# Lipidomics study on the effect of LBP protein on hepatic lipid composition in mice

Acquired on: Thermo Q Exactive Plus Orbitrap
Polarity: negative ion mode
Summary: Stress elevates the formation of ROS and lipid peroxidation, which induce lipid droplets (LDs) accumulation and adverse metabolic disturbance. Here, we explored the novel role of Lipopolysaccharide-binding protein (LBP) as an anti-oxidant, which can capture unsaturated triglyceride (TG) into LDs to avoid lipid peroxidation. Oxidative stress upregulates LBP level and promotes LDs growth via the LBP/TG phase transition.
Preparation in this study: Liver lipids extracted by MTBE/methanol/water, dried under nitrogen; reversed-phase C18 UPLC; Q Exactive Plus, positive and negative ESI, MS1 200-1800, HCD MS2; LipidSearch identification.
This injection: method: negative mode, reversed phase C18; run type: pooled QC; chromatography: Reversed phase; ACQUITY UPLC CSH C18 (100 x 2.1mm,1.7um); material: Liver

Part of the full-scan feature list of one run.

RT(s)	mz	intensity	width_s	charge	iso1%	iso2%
731	670.599	6.3e5	7	1	48	-
731	1246.160	4.3e5	4	-	-	-
731	706.599	3.7e5	7	-	-	-
731	1211.747	2.8e5	14	1	54	-
731	248.961	2.5e5	14	-	-	-
731	266.151	2.5e5	18	-	-	-
731	316.948	2.5e5	12	-	-	-
731	495.478	1.9e5	8	-	-	-
731	1209.732	1.7e5	19	1	53	-
731	367.906	1.6e5	8	-	-	-
731	789.627	1.6e5	4	-	-	-
731	714.608	1.2e5	8	-	-	-
731	299.919	1.1e5	24	-	-	-
731	662.573	1.1e5	7	-	-	-
731	1207.718	1.1e5	16	1	104	-
731	242.943	9.5e4	10	-	-	-
731	396.891	7.7e4	6	-	-	-
732	703.600	1.2e6	7	1	53	-
732	840.574	6.9e5	7	1	50	-
732	886.655	6.3e5	8	1	46	-
732	814.557	2.1e5	7	-	-	-
732	384.935	1.6e5	10	-	-	-
732	1164.755	1.4e5	19	-	-	-
732	391.225	1.2e5	30	-	-	-
732	777.531	1.0e5	12	-	-	-
732	216.006	1.0e5	44	-	-	-
732	378.918	9.5e4	6	-	-	-
732	221.118	8.1e4	14	-	-	-
732	663.575	8.0e4	6	-	-	-
734	708.615	1.1e6	6	1	54	24
734	1024.738	6.5e5	7	1	69	-
734	698.586	2.5e5	7	1	44	-
734	672.495	2.5e5	6	-	-	-
734	724.610	2.4e5	6	1	63	-
734	737.491	2.2e5	6	-	-	-
734	694.598	2.0e5	7	-	-	-
734	831.593	2.0e5	20	-	-	-
734	1018.742	1.9e5	7	-	-	-
734	858.721	1.6e5	5	-	-	-
734	452.922	1.3e5	8	-	-	-
734	879.595	1.3e5	30	-	-	-
734	223.134	9.5e4	15	-	-	-
734	836.538	9.2e4	12	-	-	-
734	211.097	7.7e4	73	-	-	-
735	798.602	1.0e6	8	1	56	13
735	848.615	2.6e5	7	-	-	-
735	1191.772	2.2e5	27	-	-	-
735	1215.781	2.1e5	30	1	53	-
735	852.572	1.3e5	45	-	-	-
735	672.573	1.1e5	7	-	-	-
735	272.231	9.8e4	10	-	-	-
736	871.660	1.2e6	7	1	53	-
736	808.666	8.6e5	5	-	-	-
736	968.651	6.1e5	5	1	76	-
736	990.649	4.9e5	7	1	61	-
736	213.668	3.6e5	5	-	-	-
736	893.683	2.6e5	5	-	-	-
736	1163.750	2.1e5	24	-	-	-
736	1031.735	2.0e5	11	1	84	-
736	213.675	1.6e5	5	-	-	-
738	780.593	7.0e5	8	1	50	-
738	927.679	6.5e5	8	1	48	-
738	992.726	2.0e5	9	1	78	-
738	229.144	8.5e4	58	-	-	-
739	729.615	1.3e6	8	1	61	14
739	734.630	4.0e5	8	1	41	-
739	716.601	2.9e5	8	1	52	95
739	733.617	2.7e5	7	-	-	-
739	724.526	2.3e5	8	1	47	95
739	690.922	2.0e5	5	-	-	-
739	784.614	2.0e5	11	-	-	-
739	1298.191	1.9e5	4	-	-	-
739	772.511	1.8e5	11	-	-	-
739	728.633	1.8e5	9	-	-	-
739	720.614	1.5e5	15	1	48	-
739	912.627	1.2e5	6	-	-	-
739	691.272	1.2e5	5	-	-	-
740	822.601	6.5e5	7	1	62	-
740	1336.209	4.6e5	5	1	105	-
740	732.615	3.5e5	8	-	-	-
740	207.164	2.7e5	7	-	-	-
740	938.783	2.2e5	12	1	65	-
740	789.522	1.4e5	12	-	-	-
740	776.641	1.2e5	11	-	-	-
740	786.529	1.1e5	5	-	-	-
740	242.943	8.7e4	7	-	-	-
740	229.025	8.6e4	8	-	-	-
741	782.651	5.2e5	7	1	54	-
741	964.632	3.3e5	8	1	56	-
741	942.635	2.8e5	8	1	79	-
741	700.610	2.2e5	7	-	-	-
741	867.669	1.6e5	5	-	-	-
741	207.416	1.4e5	5	-	-	-
741	726.582	1.1e5	5	-	-	-
741	886.612	1.0e5	5	-	-	-
741	201.076	7.9e4	56	-	-	-
743	618.583	4.9e5	7	1	52	-
743	901.664	4.1e5	8	1	38	-
743	642.552	4.0e5	7	1	54	-
743	712.610	1.1e5	5	-	-	-
743	812.540	8.3e4	10	-	-	-
744	703.600	6.1e5	6	1	47	-
744	706.599	1.5e5	8	-	-	-
744	912.765	1.4e5	7	1	80	-
744	920.677	1.3e5	8	-	-	-
746	939.681	3.9e5	5	1	61	-
746	1072.715	3.0e5	5	-	-	-
746	723.594	1.3e5	5	-	-	-
746	755.515	9.8e4	11	1	65	-
747	856.623	5.5e5	5	1	47	-
747	1036.753	2.2e5	5	-	-	-
747	824.616	1.4e5	12	-	-	-
747	736.562	1.0e5	7	-	-	-
747	739.511	9.2e4	36	1	68	-
748	1055.733	2.9e5	10	1	81	-
748	945.692	1.3e5	10	-	-	-
748	983.659	1.0e5	15	-	-	-
748	743.543	8.7e4	23	-	-	-
750	686.577	3.4e5	7	-	-	-
750	975.636	1.6e5	10	-	-	-
750	301.218	1.1e5	10	-	-	-
750	1032.614	1.1e5	15	1	77	-
751	1646.352	1.3e6	7	1	99	54
751	785.652	1.1e6	8	1	50	14
751	211.419	9.7e5	8	2	16	-
751	830.605	8.2e5	7	1	59	-
751	835.648	6.2e5	11	1	55	41
751	211.670	5.1e5	8	-	-	-
751	211.425	4.0e5	8	2	16	-
751	1714.337	2.6e5	7	1	112	57
751	862.664	2.3e5	11	1	52	25
751	211.676	2.1e5	8	-	-	-
751	929.639	1.7e5	10	1	64	-
751	959.653	1.2e5	10	1	67	-
751	993.607	7.7e4	12	-	-	-
751	991.603	7.6e4	7	-	-	-
753	806.610	5.4e5	7	1	58	18
753	845.752	4.2e5	8	1	45	-
753	708.617	3.8e5	6	1	49	-
753	697.543	3.6e5	7	1	28	-
753	1081.747	2.2e5	12	1	83	35
753	714.624	2.0e5	6	1	53	-
753	206.972	1.8e5	121	-	-	-
753	903.635	1.7e5	12	1	60	40
753	1000.741	1.4e5	8	-	-	-
753	924.671	1.2e5	14	-	-	-
754	981.652	7.5e5	15	1	48	-
754	723.559	2.1e5	8	-	-	-
754	698.631	2.1e5	4	-	-	-
754	757.584	1.3e5	7	-	-	-
754	833.612	7.8e4	14	-	-	-
755	858.671	1.4e6	7	-	-	-
755	820.644	5.4e5	7	1	52	16
755	1221.819	3.3e5	5	1	85	40
755	1049.639	2.4e5	17	1	53	-
755	744.636	1.4e5	5	-	-	-
755	812.663	1.2e5	5	-	-	-
755	1026.757	9.0e4	8	1	59	-
757	667.608	6.5e5	5	1	21	-
757	656.578	2.2e5	5	-	-	-
757	780.587	1.7e5	10	1	59	-
757	922.694	1.7e5	8	-	-	-
757	735.595	1.1e5	5	-	-	-
757	971.623	9.1e4	17	1	54	-
758	630.561	6.9e5	7	1	45	38
758	708.576	5.7e5	5	1	45	-
758	657.580	4.5e5	5	1	48	-
758	754.566	3.6e5	7	1	63	-
758	1117.626	1.1e5	11	1	51	-
758	594.584	7.7e4	5	-	-	-
759	856.688	4.5e5	7	-	-	-
759	637.590	2.1e5	7	-	-	-
761	778.619	1.4e6	7	1	49	-
761	824.609	9.8e5	7	1	60	21
761	727.621	7.0e5	7	1	48	-
761	890.695	3.7e5	7	1	51	-
761	664.625	3.0e5	7	1	46	-
761	1180.795	2.7e5	7	1	71	-
761	1321.327	2.6e5	6	1	124	-
761	783.593	2.3e5	7	1	41	-
761	749.640	2.3e5	7	1	44	-
761	223.028	2.0e5	6	-	-	-
761	875.689	1.0e5	14	-	-	-
762	842.673	9.1e5	6	1	60	19
762	896.677	2.7e5	8	1	53	-
764	632.599	8.0e5	7	1	43	-
764	717.615	7.3e5	7	1	65	16
764	830.673	6.2e5	7	-	-	-
764	682.591	5.5e5	6	1	50	-
764	757.626	4.5e5	7	1	44	-
764	709.615	3.6e5	21	-	-	-
764	808.625	3.5e5	7	1	54	-
764	722.631	2.7e5	7	1	72	-
764	760.609	2.7e5	7	1	41	-
764	790.587	2.5e5	7	1	46	-
764	962.687	2.4e5	7	1	69	-
764	712.525	2.0e5	7	1	38	-
764	704.600	1.9e5	8	-	-	-
764	760.511	1.8e5	7	1	46	-
764	777.522	1.5e5	5	-	-	-
764	755.514	1.4e5	6	1	53	-
764	976.739	1.3e5	7	1	51	-
764	801.519	1.2e5	6	-	-	-
764	773.614	8.9e4	17	1	57	-
765	674.587	6.2e5	7	1	42	32
765	798.593	4.3e5	5	1	42	18
765	752.603	4.2e5	7	1	49	-
765	720.614	2.1e5	7	-	-	-
765	723.560	1.6e5	5	-	-	-
765	926.784	1.6e5	7	-	-	-
765	638.610	1.4e5	5	1	38	-
765	715.524	1.3e5	5	1	57	-
765	452.923	1.2e5	14	-	-	-
765	740.641	1.0e5	11	1	60	-
766	832.621	5.0e5	7	1	54	-
766	1031.734	1.1e5	10	-	-	-
768	756.591	7.4e5	11	1	41	-
768	868.689	3.9e5	7	1	46	-
768	730.576	2.5e5	5	1	44	-
768	1057.749	1.4e5	8	1	79	-
768	384.935	1.2e5	21	-	-	-
768	686.510	1.2e5	7	-	-	-
768	898.692	1.0e5	7	1	67	-
768	751.506	9.7e4	5	-	-	-
769	606.584	5.1e5	7	1	37	-
769	734.496	1.8e5	5	-	-	-
769	764.572	1.4e5	5	1	63	-
769	688.508	1.3e5	5	-	-	-
769	698.585	1.2e5	12	-	-	-
769	900.767	1.1e5	8	-	-	-
769	786.602	9.3e4	12	-	-	-
769	1165.765	9.3e4	19	-	-	-
770	1000.739	3.3e5	8	1	74	30
770	694.594	3.1e5	7	-	-	-
770	232.931	8.1e4	46	-	-	-
772	806.607	8.2e5	7	1	53	-
772	708.615	4.2e5	19	-	-	-
772	956.652	4.2e5	7	1	66	31
772	888.671	3.7e5	14	1	52	14
772	796.666	3.5e5	7	1	63	-
772	978.648	2.6e5	7	1	58	-
772	210.668	1.8e5	7	-	-	-
772	772.612	1.6e5	17	-	-	-
772	942.688	1.4e5	7	-	-	-
772	818.598	1.4e5	6	1	72	-
772	210.919	8.9e4	6	-	-	-
772	874.597	8.5e4	7	-	-	-
773	874.700	1.3e6	7	1	57	17
773	527.447	2.3e5	7	1	27	-
773	881.685	1.8e5	6	1	68	-
773	1044.759	1.6e5	7	1	52	-
773	864.668	1.2e5	10	1	65	-
775	726.626	6.6e5	7	-	-	-
775	714.626	2.5e5	8	1	47	-
775	915.682	2.4e5	7	1	51	-
775	716.597	2.0e5	7	-	-	-
775	1131.763	1.8e5	7	1	71	38
775	301.221	1.4e5	17	-	-	-
776	793.585	1.1e6	7	-	-	-
776	717.615	8.4e5	5	1	49	8
776	632.599	4.8e5	7	1	50	-
776	1026.754	3.9e5	11	1	58	19
776	862.655	2.8e5	7	1	50	-
776	720.615	2.5e5	5	1	60	-
776	712.525	1.8e5	4	-	-	-
776	914.685	1.7e5	8	-	-	-
776	722.631	1.6e5	5	-	-	-
776	760.511	1.3e5	4	1	47	-
776	706.597	1.1e5	10	-	-	-
776	790.586	9.7e4	6	-	-	-
777	885.707	1.3e6	7	1	52	19
777	1086.730	1.0e6	6	1	60	18
777	265.148	8.7e5	6	1	10	-
777	758.607	5.3e5	10	1	47	-
777	208.065	4.0e5	7	-	-	-
777	1007.733	3.6e5	10	-	-	-
777	248.961	2.6e5	25	-	-	-
777	972.735	2.5e5	6	1	68	-
777	316.948	2.1e5	5	-	-	-
777	732.590	1.8e5	7	-	-	-
777	953.694	1.7e5	5	-	-	-
777	367.906	1.1e5	5	-	-	-
777	750.589	1.1e5	6	-	-	-
777	299.919	8.7e4	26	-	-	-
777	242.943	8.3e4	22	-	-	-
779	684.547	4.8e5	5	-	-	-
779	1033.748	4.4e5	7	1	79	-
779	294.179	3.3e5	18	-	-	-
779	236.105	2.6e5	17	-	-	-
779	641.538	2.3e5	5	-	-	-
779	221.154	1.8e5	15	-	-	-
779	695.458	1.0e5	5	-	-	-
779	377.273	9.8e4	15	-	-	-
780	891.721	1.9e5	7	1	56	-
781	726.560	1.3e6	7	1	56	14
781	849.663	9.5e5	11	1	50	40
781	215.173	8.2e5	7	-	-	-
781	214.929	6.6e5	7	2	17	-
781	1742.370	3.6e5	8	1	99	51
781	215.180	3.5e5	7	-	-	-
781	808.623	3.4e5	8	1	47	-
781	943.654	2.6e5	10	1	56	-
781	973.669	1.7e5	10	1	71	-
781	1046.627	1.5e5	14	1	46	-
781	1004.615	1.3e5	12	1	85	-
781	207.066	9.1e4	35	-	-	-
781	901.702	8.3e4	8	-	-	-
781	223.134	7.8e4	51	-	-	-
783	859.613	6.7e5	6	-	-	-
783	938.689	3.7e5	8	1	58	-
783	876.683	3.2e5	11	1	57	-
783	989.646	2.4e5	10	1	42	-
783	1076.773	2.0e5	7	1	71	-
783	1007.625	1.1e5	8	-	-	-
783	859.222	1.1e5	11	-	-	-
783	902.698	9.6e4	11	-	-	-
783	211.133	9.0e4	19	-	-	-
784	711.560	1.4e6	8	1	43	10
784	728.641	5.8e5	7	1	45	-
784	737.577	3.9e5	8	1	43	-
784	710.564	2.9e5	8	-	-	-
784	782.608	1.7e5	26	1	49	-
784	667.552	1.4e5	7	-	-	-
786	712.645	3.6e5	7	1	46	-
787	995.667	7.7e5	17	1	58	19
787	940.671	4.5e5	5	1	56	-
787	826.677	4.1e5	5	1	52	-
787	917.651	2.1e5	10	1	58	35
787	863.657	1.5e5	5	-	-	-
787	697.614	1.0e5	5	-	-	-
787	682.628	9.7e4	5	-	-	-
787	361.163	7.9e4	17	-	-	-
788	1063.655	2.7e5	10	1	59	-
788	1052.770	2.4e5	10	1	60	-
788	976.738	2.1e5	5	1	59	-
788	1035.770	1.2e5	8	-	-	-
788	832.665	1.1e5	12	-	-	-
790	654.605	7.0e5	6	1	52	-
790	985.641	9.3e4	5	-	-	-
791	670.586	1.1e5	7	-	-	-
791	243.196	7.8e4	47	-	-	-
793	736.645	5.6e5	8	1	42	-
793	724.645	3.0e5	6	-	-	-
793	767.542	2.3e5	22	-	-	-
794	914.689	4.6e5	7	-	-	-
794	1330.210	4.4e5	5	1	103	-
794	940.800	3.5e5	7	-	-	-
794	730.648	2.5e5	5	-	-	-
795	771.641	8.4e5	6	1	45	-
795	1302.221	6.7e5	7	1	106	-
795	734.630	5.1e5	8	-	-	-
795	728.537	4.6e5	5	-	-	-
795	735.632	4.3e5	7	-	-	-
795	912.770	3.8e5	5	-	-	-
795	676.625	3.7e5	10	-	-	-
795	791.539	3.6e5	13	1	46	-
795	786.629	3.6e5	9	-	-	-
795	726.539	3.1e5	8	-	-	-
795	787.543	2.3e5	7	-	-	-
797	692.966	6.8e5	8	-	-	-
797	718.614	5.3e5	7	1	39	71
798	1314.225	1.4e6	5	1	68	38
798	301.225	6.8e5	10	-	-	-
798	722.632	2.8e5	13	-	-	-
798	310.931	2.2e5	9	-	-	-
798	754.653	1.7e5	16	-	-	-
798	446.905	1.3e5	14	-	-	-
799	233.154	3.0e5	612	-	-	-
800	1288.210	1.2e6	5	1	118	-
800	705.615	1.0e6	7	1	54	-
800	700.526	3.0e5	5	-	-	-
800	914.782	2.4e5	7	1	65	-
800	765.521	2.0e5	5	-	-	-
802	718.637	8.4e5	7	1	59	-
802	666.922	2.7e5	7	-	-	-
802	215.128	2.3e5	510	-	-	-
802	697.617	1.3e5	8	-	-	-
803	992.664	6.1e5	7	1	49	-
803	810.681	4.5e5	7	1	57	-
803	214.172	3.5e5	5	-	-	-
803	970.668	3.4e5	5	1	59	-
803	214.423	1.8e5	5	-	-	-
804	914.646	1.7e5	6	-	-	-
806	728.641	6.6e5	6	1	48	21
806	1028.770	4.6e5	7	1	62	-
806	929.694	3.5e5	7	1	42	-
806	997.682	1.2e5	6	-	-	-
806	1188.753	1.1e5	56	1	113	-
806	261.134	9.5e4	25	-	-	-
806	832.664	8.3e4	25	-	-	-
806	721.616	8.3e4	7	-	-	-
807	670.582	1.3e6	7	1	43	10
807	1032.758	4.4e5	6	1	82	36
807	692.563	2.3e5	6	-	-	-
807	809.604	2.1e5	8	-	-	-
807	692.711	1.4e5	4	-	-	-
807	940.799	1.3e5	8	-	-	-
807	804.606	1.2e5	7	-	-	-
807	792.544	1.1e5	15	-	-	-
807	832.605	1.1e5	16	-	-	-
